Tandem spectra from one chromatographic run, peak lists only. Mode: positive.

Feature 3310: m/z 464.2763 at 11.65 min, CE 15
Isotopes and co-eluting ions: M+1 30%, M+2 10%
93.069 36
111.840 24
126.018 43
126.023 39
131.082 48
149.092 34
203.147 29
208.063 63
215.182 68
229.159 27
254.065 36
316.715 29
339.255 32
339.270 25
382.199 27
390.444 23
464.270 100
464.281 93

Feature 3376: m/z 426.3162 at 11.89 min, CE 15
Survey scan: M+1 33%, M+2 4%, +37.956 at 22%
105.069 4
107.085 5
143.083 5
145.099 13
147.117 5
159.116 14
199.147 7
203.037 5
213.162 5
239.176 8
245.148 5
309.942 4
319.234 4
355.258 100
356.264 33
357.261 4
373.268 13
374.275 6

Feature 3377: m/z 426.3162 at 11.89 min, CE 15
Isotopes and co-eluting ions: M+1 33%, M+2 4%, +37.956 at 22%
95.085 5
119.086 7
145.101 9
146.104 5
157.099 10
159.115 9
185.129 5
199.145 5
201.165 7
209.131 8
213.160 7
239.174 7
241.191 7
319.239 5
337.246 7
355.259 100
356.262 31
373.265 7

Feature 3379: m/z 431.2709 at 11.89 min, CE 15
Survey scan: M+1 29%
95.961 5
104.044 5
104.864 4
130.126 6
166.796 11
226.736 5
259.150 6
259.939 5
285.180 7
300.937 5
326.894 5
335.065 5
340.794 8
379.891 7
393.203 6
393.342 7
395.859 5
431.274 100

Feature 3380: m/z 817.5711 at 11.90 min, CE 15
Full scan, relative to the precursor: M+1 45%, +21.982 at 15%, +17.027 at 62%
159.115 2
199.147 2
215.180 2
225.163 2
227.179 2
247.167 2
319.236 3
320.245 2
337.248 5
337.255 2
355.259 100
356.262 22
373.269 32
374.272 10
781.557 2
799.568 2
800.566 2
817.570 11

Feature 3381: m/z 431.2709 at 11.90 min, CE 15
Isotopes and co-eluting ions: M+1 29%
157.099 3
209.138 3
257.958 3
259.061 3
266.208 3
283.299 5
323.335 5
331.825 7
351.766 2
390.161 3
391.167 3
391.194 4
392.154 3
393.142 3
393.204 6
394.204 3
406.219 4
431.271 100

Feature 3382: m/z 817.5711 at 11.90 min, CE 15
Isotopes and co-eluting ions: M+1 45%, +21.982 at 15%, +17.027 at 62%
199.145 1
209.132 2
241.190 1
245.150 4
247.167 1
319.239 3
337.249 5
355.196 2
355.259 100
356.263 22
357.264 2
373.268 34
374.271 12
619.982 2
799.555 1
800.559 2
817.562 4
817.577 4

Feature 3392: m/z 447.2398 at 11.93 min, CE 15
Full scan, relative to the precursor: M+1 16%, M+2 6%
70.029 65
162.953 44
171.113 53
255.077 75
255.158 80
273.178 44
278.079 60
292.203 60
353.827 71
356.265 53
359.830 51
363.171 67
389.439 98
399.757 56
407.233 84
409.176 100
431.275 49
447.237 61

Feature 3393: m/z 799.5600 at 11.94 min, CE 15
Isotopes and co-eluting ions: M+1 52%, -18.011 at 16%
105.069 2
147.114 2
159.116 2
175.147 2
200.153 2
213.161 3
227.141 2
304.059 2
319.240 8
320.244 2
337.246 4
355.259 100
356.263 25
357.264 5
373.270 29
374.273 8
701.237 2
799.567 2

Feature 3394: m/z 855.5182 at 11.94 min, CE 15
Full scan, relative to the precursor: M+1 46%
411.217 2
429.185 2
429.226 8
429.239 2
430.230 3
447.236 100
448.240 25
448.463 2
449.236 4
485.937 2
495.126 2
548.875 2
760.080 2
803.829 4
806.123 2
838.518 2
855.514 98
855.531 24

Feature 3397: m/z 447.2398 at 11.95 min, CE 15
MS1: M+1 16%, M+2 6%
107.084 57
133.098 44
187.007 30
217.100 36
236.851 35
247.169 100
285.034 33
304.086 32
318.099 36
334.133 41
389.144 30
390.157 38
393.148 49
405.144 52
408.172 89
410.179 38
419.236 35
447.236 63

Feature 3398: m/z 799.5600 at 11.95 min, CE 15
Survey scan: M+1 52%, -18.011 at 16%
109.102 2
209.130 2
212.148 3
213.162 3
241.197 3
273.179 2
301.216 2
313.213 2
319.240 6
337.249 2
354.796 2
355.258 100
356.263 26
357.263 2
373.269 33
373.393 2
374.274 11
799.554 5

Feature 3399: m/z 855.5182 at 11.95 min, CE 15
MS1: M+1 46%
340.879 2
391.672 3
393.206 5
429.226 16
430.224 3
447.237 81
447.248 32
448.245 22
449.229 5
449.241 4
449.255 2
449.296 2
450.258 3
717.018 3
756.636 3
766.008 2
815.333 2
855.518 100

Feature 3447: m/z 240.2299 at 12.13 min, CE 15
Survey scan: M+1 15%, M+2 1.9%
57.892 45
58.984 39
64.964 42
91.052 41
98.972 45
139.133 28
144.075 30
147.948 34
156.088 45
158.008 28
165.968 77
176.159 47
182.194 67
189.192 28
191.889 42
199.032 42
236.193 59
240.229 100

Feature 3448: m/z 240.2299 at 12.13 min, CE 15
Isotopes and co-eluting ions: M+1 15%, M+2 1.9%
74.096 40
96.926 67
171.005 38
173.109 72
192.887 100
238.241 38
240.230 90

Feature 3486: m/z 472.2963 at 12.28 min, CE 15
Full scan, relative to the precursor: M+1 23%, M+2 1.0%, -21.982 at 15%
76.965 2
96.110 4
132.862 3
140.935 3
153.839 3
293.968 3
317.818 3
357.434 3
372.721 3
384.886 3
395.220 3
397.264 3
399.367 4
400.730 2
407.316 3
433.265 3
454.283 4
472.297 100

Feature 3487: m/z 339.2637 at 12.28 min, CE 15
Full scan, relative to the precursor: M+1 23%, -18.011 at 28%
95.089 41
123.079 35
130.076 17
131.082 21
135.111 17
147.115 19
168.090 18
210.137 26
215.176 23
226.167 18
227.178 20
228.177 23
232.169 19
240.229 42
241.191 16
321.257 19
322.256 20
339.265 100

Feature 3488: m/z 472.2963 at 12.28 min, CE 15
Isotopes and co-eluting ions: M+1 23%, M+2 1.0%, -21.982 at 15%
211.173 1
213.162 1
261.088 1
262.942 1
277.939 1
283.207 1
293.226 1
320.082 2
340.266 1
352.905 1
360.988 1
370.397 3
379.184 1
389.743 2
415.121 2
454.286 4
456.294 2
472.297 100

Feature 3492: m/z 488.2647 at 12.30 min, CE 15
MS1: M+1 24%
181.122 28
237.097 26
303.094 26
364.234 24
407.373 25
408.254 27
408.884 20
411.256 33
414.302 22
422.220 25
453.755 21
454.281 22
468.441 28
470.254 35
479.255 30
484.568 21
488.261 100
488.271 74

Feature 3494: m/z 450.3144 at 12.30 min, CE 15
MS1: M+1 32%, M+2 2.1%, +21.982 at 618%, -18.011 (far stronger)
93.069 13
105.069 13
119.084 17
133.098 16
135.115 12
147.115 20
149.132 13
159.116 16
201.161 14
215.175 16
225.160 12
227.178 10
254.201 16
321.253 39
339.263 50
340.269 16
414.296 100
415.295 22

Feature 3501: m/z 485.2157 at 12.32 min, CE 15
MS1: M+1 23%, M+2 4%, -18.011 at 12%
143.004 21
147.997 22
213.997 23
224.023 21
226.914 25
240.284 23
335.141 32
345.998 22
347.150 28
406.236 20
408.256 21
409.257 44
415.299 24
452.235 41
452.243 32
468.180 42
485.214 100
485.223 52

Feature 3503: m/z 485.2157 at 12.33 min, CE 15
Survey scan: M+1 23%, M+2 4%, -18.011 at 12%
97.989 18
195.032 22
239.050 18
265.734 28
283.095 39
317.943 19
327.257 27
388.001 24
406.182 20
408.254 42
439.211 43
450.163 19
450.172 19
452.243 52
454.875 33
465.714 19
471.260 39
485.217 100

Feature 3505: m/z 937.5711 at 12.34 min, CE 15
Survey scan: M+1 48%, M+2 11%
299.922 4
351.791 5
470.255 3
479.256 3
488.264 100
489.266 34
490.267 7
521.571 4
558.166 3
793.446 3
871.565 3
885.530 3
899.623 28
900.619 21
900.637 8
901.642 3
922.612 4
937.571 55

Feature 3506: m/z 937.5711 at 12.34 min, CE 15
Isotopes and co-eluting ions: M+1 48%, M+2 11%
210.921 1
470.258 1
488.265 100
489.268 29
490.267 8
490.732 1
491.275 3
506.233 1
514.435 1
675.070 1
677.396 1
698.966 2
727.537 1
736.312 1
746.452 1
780.741 1
928.604 1
937.568 33

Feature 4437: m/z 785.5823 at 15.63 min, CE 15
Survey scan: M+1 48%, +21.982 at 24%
93.070 4
135.116 4
136.861 5
154.093 4
173.128 5
221.149 5
230.033 4
231.246 4
243.208 6
248.177 3
275.198 4
321.250 4
321.259 5
339.266 18
357.215 3
357.275 100
358.279 34
785.583 4

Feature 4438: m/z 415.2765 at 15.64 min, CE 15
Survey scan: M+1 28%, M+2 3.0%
62.063 29
93.069 28
113.989 21
169.084 41
171.040 25
171.149 21
183.075 37
247.174 56
259.079 20
330.150 36
334.751 19
376.139 72
377.155 53
384.317 49
408.118 27
415.272 42
415.281 100

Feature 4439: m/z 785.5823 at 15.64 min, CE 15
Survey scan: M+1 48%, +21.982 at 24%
81.069 2
135.116 3
161.131 2
195.134 2
215.175 3
221.151 3
229.194 2
243.208 2
247.170 2
275.199 4
321.253 4
339.262 5
340.271 2
343.006 2
357.273 100
358.278 18
359.280 4
785.576 3

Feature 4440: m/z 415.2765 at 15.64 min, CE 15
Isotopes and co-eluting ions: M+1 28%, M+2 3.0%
176.914 27
287.034 32
297.240 16
317.144 19
320.993 27
365.177 16
415.274 100

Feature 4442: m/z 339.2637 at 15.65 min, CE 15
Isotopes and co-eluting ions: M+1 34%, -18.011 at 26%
75.913 46
77.038 30
79.056 33
99.899 33
115.141 31
131.082 30
143.015 29
145.102 60
151.046 29
198.135 38
200.150 28
252.142 30
262.134 43
265.191 32
275.139 36
321.255 100
322.257 29
339.267 89

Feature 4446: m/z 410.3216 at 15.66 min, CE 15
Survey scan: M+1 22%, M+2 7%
81.070 6
135.116 15
145.099 7
147.117 5
149.135 10
175.146 6
214.165 6
215.177 12
221.153 8
247.166 11
262.187 10
276.200 7
295.240 8
321.256 6
339.259 7
355.097 6
357.274 100
358.276 19

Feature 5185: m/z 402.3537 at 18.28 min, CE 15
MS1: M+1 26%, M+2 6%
69.069 9
70.087 10
87.904 5
136.817 4
143.924 4
156.950 6
179.032 4
237.189 4
283.261 100
284.264 31
320.271 4
360.251 5
364.715 8
367.115 10
367.914 5
371.740 9
390.037 4
402.356 5

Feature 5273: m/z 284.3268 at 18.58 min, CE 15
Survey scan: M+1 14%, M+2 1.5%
68.986 4
96.869 3
101.042 3
124.983 2
155.865 4
161.992 3
172.902 6
173.948 2
178.822 4
203.954 5
237.094 3
241.065 4
242.880 4
266.314 3
274.076 3
276.175 2
278.334 2
284.327 100

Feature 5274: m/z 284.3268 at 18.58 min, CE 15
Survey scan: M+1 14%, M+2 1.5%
50.969 6
97.852 5
124.073 7
189.145 6
204.791 5
206.069 9
225.858 4
227.959 10
227.966 2
247.215 6
274.267 10
284.327 100

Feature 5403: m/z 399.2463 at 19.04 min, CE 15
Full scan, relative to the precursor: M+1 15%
82.051 36
91.052 36
131.882 60
148.140 48
206.888 70
227.278 91
250.260 49
251.092 36
251.993 100
268.966 40
270.739 36
280.731 37
283.261 75
342.052 40
355.095 46
355.335 49
364.826 36
373.848 43

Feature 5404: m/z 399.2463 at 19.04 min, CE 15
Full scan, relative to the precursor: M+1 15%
68.997 50
98.986 82
163.112 64
166.094 47
199.068 63
199.073 100
226.924 61
227.949 30
233.186 34
250.879 45
272.143 58
283.258 83
283.265 34
288.947 33
297.292 33
301.027 75
383.406 33
392.317 47

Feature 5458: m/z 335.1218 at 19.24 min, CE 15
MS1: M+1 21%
98.056 100
101.981 37
110.114 57
118.966 54
120.981 75
124.151 24
128.927 59
141.842 32
158.030 35
158.093 29
193.820 30
217.022 95
236.162 28
250.850 27
268.930 42
272.702 25
328.385 29
335.125 32

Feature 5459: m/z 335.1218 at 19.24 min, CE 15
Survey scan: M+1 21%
71.057 100
91.053 57
175.860 97
204.003 43
240.991 77
265.702 43
273.013 43
274.975 49
311.240 66
312.035 57
313.141 49
335.127 46

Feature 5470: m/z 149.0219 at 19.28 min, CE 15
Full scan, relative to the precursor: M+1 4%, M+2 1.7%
52.833 68
63.733 56
73.203 100
81.816 87
99.991 60
111.680 72
113.314 84
121.029 60
126.609 76

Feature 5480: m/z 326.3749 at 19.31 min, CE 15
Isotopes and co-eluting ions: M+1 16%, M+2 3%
84.119 3
99.089 4
147.168 5
155.854 4
186.220 4
202.831 5
241.222 8
245.726 5
252.027 5
263.299 5
263.995 4
267.709 4
291.075 5
296.914 4
302.337 4
303.782 4
317.292 5
326.372 100

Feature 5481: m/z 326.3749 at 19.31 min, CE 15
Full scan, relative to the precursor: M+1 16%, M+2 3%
72.015 4
152.063 4
153.899 2
169.873 2
171.028 2
183.112 3
186.219 11
186.225 2
186.829 2
241.075 3
251.044 13
273.760 3
298.314 4
302.870 2
308.832 3
326.374 100

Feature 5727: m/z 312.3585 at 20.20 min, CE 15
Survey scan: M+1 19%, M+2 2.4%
50.925 4
79.051 7
81.072 5
94.985 11
150.808 3
154.914 6
165.984 4
168.922 4
172.913 3
194.877 4
195.901 8
216.823 3
219.095 3
228.004 3
269.092 3
273.132 4
275.833 5
312.358 100

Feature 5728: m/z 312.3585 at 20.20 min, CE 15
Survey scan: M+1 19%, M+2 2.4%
52.062 5
98.959 4
147.086 4
225.878 4
228.286 6
268.839 13
270.040 6
303.127 7
312.356 100
312.362 75

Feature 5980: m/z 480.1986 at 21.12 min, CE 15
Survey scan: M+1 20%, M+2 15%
111.875 20
123.026 23
167.825 20
229.126 18
250.031 18
258.937 22
264.177 24
277.199 19
293.153 22
295.203 100
295.212 36
296.205 24
313.209 33
313.218 49
416.088 20
436.439 26
444.459 25
444.524 30

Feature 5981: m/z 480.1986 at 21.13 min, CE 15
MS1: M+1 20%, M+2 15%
95.085 19
105.069 26
107.080 18
148.009 13
149.128 14
169.065 14
171.119 19
179.086 12
261.216 18
295.201 64
295.207 100
295.215 39
296.205 19
313.216 76
360.983 12
416.819 15
426.229 13
467.782 14

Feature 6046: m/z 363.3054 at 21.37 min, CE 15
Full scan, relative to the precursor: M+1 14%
100.073 48
101.988 54
104.038 66
106.862 65
144.056 60
156.077 72
185.808 57
188.217 71
220.248 100
227.787 69
229.870 65
230.139 55
243.753 68
275.807 55
287.767 72
313.380 51
336.720 57
355.099 57

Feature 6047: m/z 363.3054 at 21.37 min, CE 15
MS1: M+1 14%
82.073 38
105.070 42
128.063 29
133.084 100
179.876 27
207.895 31
237.164 47
247.125 53
259.005 33
292.286 35
324.980 27
335.029 35
335.720 27

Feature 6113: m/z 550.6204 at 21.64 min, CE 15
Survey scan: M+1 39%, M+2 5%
114.893 2
116.143 2
220.919 2
249.794 2
268.832 2
298.342 5
299.349 4
371.342 2
394.095 3
401.190 3
430.187 2
471.065 2
472.056 2
482.549 3
488.872 3
492.687 2
534.386 2
550.620 100

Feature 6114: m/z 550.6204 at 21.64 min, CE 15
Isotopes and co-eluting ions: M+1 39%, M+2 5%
166.086 2
244.111 1
245.794 1
251.155 2
254.241 1
260.078 2
264.063 3
293.049 1
298.345 11
299.344 3
357.754 1
396.324 2
407.378 2
490.974 1
507.935 2
523.503 1
523.999 1
550.621 100

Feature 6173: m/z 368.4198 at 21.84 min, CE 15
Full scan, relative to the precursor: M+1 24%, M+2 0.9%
78.010 3
125.044 8
140.002 5
144.916 3
164.211 3
172.066 3
202.972 5
255.890 3
258.814 3
265.900 3
267.800 5
269.227 3
285.872 5
287.322 2
302.872 3
328.773 4
359.806 3
368.419 100

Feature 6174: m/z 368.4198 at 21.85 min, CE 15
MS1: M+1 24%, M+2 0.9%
92.054 2
117.071 2
134.093 2
156.026 2
172.082 7
205.871 2
245.041 3
253.749 2
279.027 2
281.048 2
283.258 2
303.276 2
305.291 4
310.104 2
321.366 2
349.373 2
349.652 3
368.420 100

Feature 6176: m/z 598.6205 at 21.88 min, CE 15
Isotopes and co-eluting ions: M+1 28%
196.808 10
200.790 8
220.767 7
240.155 8
255.107 8
268.300 11
269.300 7
296.321 7
296.327 16
322.268 7
439.909 7
506.553 29
506.563 34
507.562 11
508.555 11
540.154 9
598.612 88
598.624 100

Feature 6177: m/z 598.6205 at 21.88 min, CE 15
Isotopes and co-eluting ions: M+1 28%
74.098 3
102.899 4
268.295 3
296.325 4
309.766 3
377.001 3
431.072 2
432.285 4
506.562 28
507.553 4
507.575 3
508.565 5
529.295 4
533.172 3
546.944 3
559.123 3
576.832 3
598.620 100

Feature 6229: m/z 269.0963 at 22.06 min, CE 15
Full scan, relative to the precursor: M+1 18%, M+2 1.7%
109.012 11
122.978 15
165.068 23
184.033 19
185.042 8
197.964 13
198.043 11
210.935 8
213.034 28
214.038 11
220.012 10
225.035 27
226.043 19
239.049 8
240.053 9
241.068 80
242.067 31
269.094 100

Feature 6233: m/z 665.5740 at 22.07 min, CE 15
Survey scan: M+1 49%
70.977 14
115.087 50
174.874 10
187.965 11
234.275 11
283.260 45
284.262 10
311.292 100
312.293 17
351.299 30
352.301 32
353.305 12
369.305 34
387.314 15
414.384 10
453.915 11
647.569 10
665.574 76

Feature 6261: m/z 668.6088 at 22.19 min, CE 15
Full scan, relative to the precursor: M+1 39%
111.024 5
184.918 16
197.798 5
246.228 7
283.260 100
284.264 30
293.292 7
311.291 86
312.290 17
312.297 11
343.826 7
377.282 7
380.376 6
423.761 8
543.973 6
551.723 9
577.840 8
668.608 74

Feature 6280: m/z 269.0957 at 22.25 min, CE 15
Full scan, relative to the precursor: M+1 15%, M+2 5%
52.946 9
55.049 10
83.031 9
89.977 10
107.048 9
119.089 19
152.060 17
184.033 10
191.034 38
197.040 23
213.035 27
221.096 9
225.035 17
239.049 12
241.066 61
242.071 10
257.027 14
269.096 100

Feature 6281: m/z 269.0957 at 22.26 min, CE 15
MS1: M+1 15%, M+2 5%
132.174 11
137.004 25
157.098 10
184.032 55
184.861 9
196.029 15
198.044 11
203.075 15
209.041 9
210.048 9
213.034 26
225.032 44
227.141 11
240.090 11
241.067 100
253.066 20
267.308 15
269.095 73

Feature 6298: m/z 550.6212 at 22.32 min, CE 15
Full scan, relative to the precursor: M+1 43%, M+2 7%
117.035 1
136.062 1
145.062 1
174.788 1
256.110 2
296.325 1
298.342 9
298.364 1
299.344 1
342.902 1
354.980 1
443.883 1
478.896 2
519.498 1
545.095 1
546.558 1
548.660 1
550.621 100

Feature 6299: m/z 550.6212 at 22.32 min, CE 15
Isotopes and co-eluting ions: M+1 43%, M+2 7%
171.137 1
244.122 1
252.921 1
264.230 1
293.191 1
296.326 1
298.344 12
299.344 1
322.794 1
324.144 1
418.199 1
433.834 1
453.066 1
473.966 1
506.175 1
510.008 1
537.313 1
550.621 100

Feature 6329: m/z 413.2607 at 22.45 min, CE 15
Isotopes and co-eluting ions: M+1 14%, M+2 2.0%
93.069 32
108.917 36
109.974 87
131.085 42
147.019 42
148.067 47
151.081 44
159.922 39
258.304 50
266.767 39
275.885 33
293.195 35
299.330 37
366.394 32
383.863 50
396.146 36
402.378 42
413.258 100

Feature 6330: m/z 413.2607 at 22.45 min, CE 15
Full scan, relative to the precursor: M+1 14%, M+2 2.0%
58.074 31
80.931 48
84.081 53
99.082 33
109.100 31
135.079 28
198.008 32
248.309 40
297.277 45
301.135 32
302.145 65
303.879 32
319.290 32
335.309 28
351.158 55
396.379 27
396.418 27
413.260 100

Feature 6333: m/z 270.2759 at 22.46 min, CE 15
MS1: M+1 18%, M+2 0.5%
109.958 18
119.081 23
124.090 19
134.068 40
136.941 37
153.070 40
158.153 28
161.040 20
184.177 16
190.043 18
194.069 16
197.039 22
208.034 18
228.119 39
238.047 20
241.070 18
256.146 17
270.276 100

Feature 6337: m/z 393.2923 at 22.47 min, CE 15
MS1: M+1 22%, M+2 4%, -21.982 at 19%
54.979 30
132.159 29
149.019 61
149.024 87
150.025 32
183.092 44
197.200 31
232.093 59
236.105 31
277.076 33
287.152 30
301.273 30
302.302 100
318.768 34
334.310 56
356.965 36
383.398 51
393.292 77

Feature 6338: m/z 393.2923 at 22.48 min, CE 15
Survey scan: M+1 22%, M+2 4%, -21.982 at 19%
52.017 12
69.995 9
118.999 9
119.039 14
119.086 10
122.031 12
149.022 100
150.025 28
203.824 9
241.181 10
255.112 9
261.207 12
325.763 29
351.050 18
356.311 12
367.218 9
377.336 34
393.294 60

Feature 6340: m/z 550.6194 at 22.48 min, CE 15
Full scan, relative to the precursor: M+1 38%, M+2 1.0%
101.981 1
249.049 2
264.845 1
273.126 2
298.344 12
299.349 1
359.941 1
393.879 1
413.222 1
431.438 4
469.547 2
472.214 1
487.305 1
507.574 1
526.764 1
536.696 2
546.154 1
550.621 100

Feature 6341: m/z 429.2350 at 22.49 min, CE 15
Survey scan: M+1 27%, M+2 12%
98.099 30
123.897 26
159.976 30
185.051 36
188.142 32
251.047 38
259.265 41
261.128 27
273.280 28
273.916 44
297.216 28
306.274 70
311.294 84
328.879 100
362.401 35
399.892 39
405.034 32
411.655 93

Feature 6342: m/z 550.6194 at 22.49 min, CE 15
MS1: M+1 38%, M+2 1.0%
73.063 1
112.895 1
155.082 2
210.753 1
264.063 2
298.343 9
299.344 5
364.726 2
390.157 1
418.835 1
431.415 1
462.207 1
464.224 1
509.567 1
512.491 1
519.566 1
536.941 2
550.621 100

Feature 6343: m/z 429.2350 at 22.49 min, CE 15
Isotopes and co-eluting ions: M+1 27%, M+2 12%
213.125 90
231.141 80
263.931 71
309.279 51
311.290 100
312.295 85
341.332 49
360.333 37
368.990 49
398.290 37
411.284 85

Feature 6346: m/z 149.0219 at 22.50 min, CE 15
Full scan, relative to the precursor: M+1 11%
76.872 87
77.039 72
80.019 30
103.940 30
107.044 100
108.137 50
109.050 35
128.147 48
128.920 30
129.153 37
131.064 70
140.049 46
145.819 35
145.998 39

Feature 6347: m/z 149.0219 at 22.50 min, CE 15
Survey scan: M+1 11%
83.105 96
111.977 100
132.085 90

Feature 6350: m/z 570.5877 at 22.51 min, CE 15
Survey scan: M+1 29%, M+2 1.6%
86.923 12
129.910 9
181.035 12
203.782 8
241.265 8
261.125 9
268.298 25
269.300 16
343.782 11
350.820 9
425.655 10
478.516 11
478.531 34
519.133 10
543.473 9
565.494 12
570.583 59
570.594 100

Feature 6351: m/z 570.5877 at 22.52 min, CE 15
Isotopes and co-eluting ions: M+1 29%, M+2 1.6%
58.996 3
78.095 4
176.115 4
229.774 3
268.292 5
268.299 4
296.328 5
305.174 3
336.390 3
347.351 4
367.759 4
461.113 3
478.528 35
479.522 6
479.533 15
489.281 3
560.139 5
570.591 100

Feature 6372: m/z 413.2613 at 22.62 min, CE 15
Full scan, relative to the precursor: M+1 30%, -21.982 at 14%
76.017 91
94.105 55
103.986 69
117.087 45
125.874 45
171.928 48
182.227 43
197.223 46
260.137 55
261.922 63
272.814 51
280.696 54
311.753 46
341.316 55
358.256 64
364.285 67
375.085 51
413.263 100

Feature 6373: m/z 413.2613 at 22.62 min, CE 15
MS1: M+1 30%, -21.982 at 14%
82.953 19
114.098 34
119.085 20
149.133 21
150.109 16
154.897 22
163.093 50
236.128 26
278.216 36
279.884 21
299.153 16
319.920 18
356.270 30
370.360 50
372.129 24
395.033 25
402.492 22
413.267 100

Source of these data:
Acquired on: Waters SYNAPT G2-S
